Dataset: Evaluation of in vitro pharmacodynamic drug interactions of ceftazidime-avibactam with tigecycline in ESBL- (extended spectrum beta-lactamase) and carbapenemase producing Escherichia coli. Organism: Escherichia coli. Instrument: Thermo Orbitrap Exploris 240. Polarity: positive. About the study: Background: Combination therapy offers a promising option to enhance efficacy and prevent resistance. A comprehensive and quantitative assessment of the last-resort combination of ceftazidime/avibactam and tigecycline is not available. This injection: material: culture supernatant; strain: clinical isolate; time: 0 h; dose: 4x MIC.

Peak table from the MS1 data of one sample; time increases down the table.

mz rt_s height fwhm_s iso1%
120.0653 3 1.9e6 10 -
86.0963 3 2.8e6 4 -
72.0806 3 1.7e6 6 -
60.0443 3 9.7e5 7 -
76.0392 3 6.3e5 5 -
132.0653 8 9.1e5 9 -
76.0392 9 5.8e5 7 -
72.0806 13 1.5e6 7 -
132.1017 14 5.0e6 4 -
150.0581 14 2.1e6 4 -
117.0738 15 8.8e5 4 -
86.0963 16 2.8e6 13 -
166.0860 17 3.7e6 37 -
150.0581 17 2.2e6 14 -
90.0548 18 2.2e6 14 -
60.0443 19 9.9e5 8 -
132.0653 19 9.4e5 29 -
86.0963 21 2.5e6 6 -
118.0861 21 2.3e6 13 -
72.0806 21 1.5e6 18 -
76.0392 21 6.2e5 14 -
60.0443 24 1.0e6 5 -
117.0738 24 8.4e5 6 -
86.0963 28 2.5e6 7 -
132.1017 30 5.0e6 8 -
118.0861 30 2.3e6 6 -
60.0443 30 1.0e6 6 -
150.0581 31 2.0e6 7 -
120.0653 31 1.8e6 4 -
104.0705 33 7.8e5 6 -
72.0806 37 1.5e6 19 -
60.0443 38 1.0e6 19 -
90.0548 39 2.2e6 31 -
130.0497 41 7.8e5 26 -
708.5105 41 7.1e5 6 50
654.3312 41 6.0e5 6 34
703.2131 41 6.0e5 9 -
506.2956 42 5.1e6 5 26
518.2956 42 2.8e6 5 24
628.1941 42 1.6e6 7 54
520.3115 42 1.4e6 6 32
422.2536 42 1.3e6 6 24
446.2746 42 1.2e6 6 25
371.1010 42 1.1e6 6 21
534.3269 42 1.0e6 5 25
554.1754 42 1.0e6 6 36
606.3478 42 9.8e5 5 35
510.3057 42 8.5e5 5 -
592.3321 42 8.0e5 5 33
418.2434 43 6.8e6 5 21
357.1906 43 3.6e6 6 19
404.2277 43 3.6e6 5 17
338.3415 43 3.4e6 8 24
485.2894 43 3.1e6 6 31
434.2746 43 2.8e6 6 25
502.3160 43 2.8e6 6 30
512.4153 43 2.6e6 5 25
468.3892 43 2.4e6 5 26
556.4413 43 2.3e6 5 30
369.1905 43 2.2e6 5 23
333.2997 43 2.2e6 6 23
424.3631 43 2.2e6 6 19
492.2800 43 2.2e6 5 26
350.3263 43 2.1e6 6 21
600.4675 43 1.8e6 5 43
355.1749 43 1.7e6 6 17
389.2168 43 1.5e6 6 18
543.2789 43 1.4e6 8 51
305.1745 43 1.3e6 6 20
401.2168 43 1.3e6 5 22
482.4048 43 1.3e6 6 26
504.2798 43 1.3e6 5 29
570.4570 43 1.3e6 5 25
644.4934 43 1.2e6 6 55
329.1957 43 1.1e6 6 24
438.3787 43 1.1e6 6 29
526.4309 43 1.0e6 6 34
688.5196 43 9.8e5 6 39
394.3525 43 9.7e5 5 -
614.4831 43 9.5e5 5 40
658.5090 43 8.8e5 6 24
380.3369 43 8.4e5 6 -
540.4466 43 8.1e5 5 25
432.2589 43 8.0e5 6 24
341.1956 43 7.3e5 6 23
371.2061 43 7.3e5 5 -
410.2536 43 7.2e5 6 -
732.5454 43 6.7e5 5 43
584.4726 43 6.5e5 5 36
496.4204 43 6.4e5 6 -
385.2219 43 6.2e5 5 -
363.3103 43 6.2e5 5 -
420.2590 43 6.2e5 5 -
452.3943 43 6.1e5 5 24
327.1799 43 5.9e5 5 -
387.2011 43 5.9e5 4 -
343.1749 43 5.8e5 5 -
269.1382 44 5.5e6 6 16
241.1433 44 3.2e6 6 18
301.1643 44 2.5e6 6 16
322.2010 44 1.7e6 6 21
318.1908 44 1.7e6 6 18
257.1382 44 1.5e6 5 -
255.1225 44 9.2e5 6 -
229.1433 44 8.6e5 5 -
504.3235 44 8.6e5 6 30
209.1170 44 7.8e5 5 -
163.0752 44 7.4e5 6 -
181.1221 44 6.6e5 6 -
306.1908 44 6.5e5 6 -
227.1276 44 6.0e5 6 -
195.1014 44 5.6e5 6 -
415.2113 45 4.2e6 6 26
432.2379 45 1.4e6 6 26
702.2126 45 1.0e6 9 -
291.1225 45 6.2e5 5 -
500.3789 45 6.2e5 6 -
776.2310 45 6.0e5 9 -
387.1930 46 3.7e6 6 18
326.3779 46 2.7e6 7 22
268.2270 46 2.2e6 7 20
228.1956 46 1.4e6 8 -
536.1650 46 1.1e6 7 44
280.2632 46 7.8e5 7 -
442.3371 46 7.3e5 5 -
310.2375 47 2.5e6 7 18
312.2531 47 2.3e6 6 22
298.2738 47 1.7e6 6 22
316.2844 47 1.2e6 6 23
472.3015 47 7.3e5 5 -
384.2954 47 6.1e5 5 -
294.2425 48 4.3e6 7 16
344.2430 48 2.2e6 6 17
299.2327 48 2.1e6 6 21
292.2269 48 1.9e6 6 21
314.2688 48 1.5e6 6 -
328.2480 48 1.4e6 4 18
309.2269 48 9.3e5 4 -
252.2321 48 9.1e5 6 -
343.2113 48 8.5e5 4 -
373.2333 48 8.3e5 4 -
277.2160 48 5.7e5 6 -
279.2316 48 5.7e5 5 -
340.2229 49 5.2e6 5 15
304.2996 49 5.1e6 6 -
359.2176 49 2.1e6 4 -
226.1800 49 2.1e6 3 -
330.2637 49 2.0e6 5 -
278.2476 49 1.7e6 4 -
333.2171 49 1.5e6 4 -
327.1912 49 1.5e6 4 -
347.2327 49 1.3e6 5 21
341.2069 49 9.6e5 4 -
360.2379 49 8.7e5 4 -
270.2426 49 8.6e5 4 -
244.1906 49 7.7e5 3 -
172.1331 49 7.7e5 5 -
326.2325 49 6.9e5 5 -
325.2007 49 6.0e5 4 -
227.1753 50 6.4e6 6 -
356.2542 50 4.4e6 3 -
368.2542 50 4.1e6 3 -
305.1858 50 3.3e6 3 -
453.3068 50 3.1e6 6 -
354.2385 50 2.9e6 5 17
297.2170 50 2.4e6 5 -
158.1174 50 2.3e6 6 -
261.1596 50 2.0e6 3 -
325.1756 50 1.8e6 3 -
331.2011 50 1.7e6 4 -
301.2119 50 1.4e6 4 -
341.2432 50 1.1e6 5 -
181.1334 50 1.0e6 4 -
420.2491 50 1.0e6 4 -
471.2446 51 5.7e6 3 -
213.1596 51 4.2e6 5 -
489.3067 51 3.8e6 4 -
432.2800 51 2.7e6 3 -
476.3062 51 2.5e6 3 -
385.1969 51 2.4e6 4 -
388.2539 51 2.3e6 4 -
520.3322 51 2.2e6 3 -
473.2755 51 2.1e6 4 -
608.3845 51 1.2e6 3 -
344.2176 51 1.2e6 10 -
358.2334 51 1.2e6 4 -
386.2284 51 1.0e6 5 -
425.2757 51 9.4e5 4 -
487.3123 51 8.8e5 3 -
525.2881 51 8.7e5 4 -
287.1963 51 7.5e5 11 -
597.3437 51 7.2e5 3 -
613.3400 51 6.5e5 3 -
585.2875 51 6.5e5 4 -
414.2599 51 6.0e5 4 -
245.1283 52 5.8e6 10 -
392.2541 52 3.5e6 4 -
257.1858 52 3.3e6 11 15
489.2369 52 1.4e6 9 -
553.3331 52 1.2e6 4 -
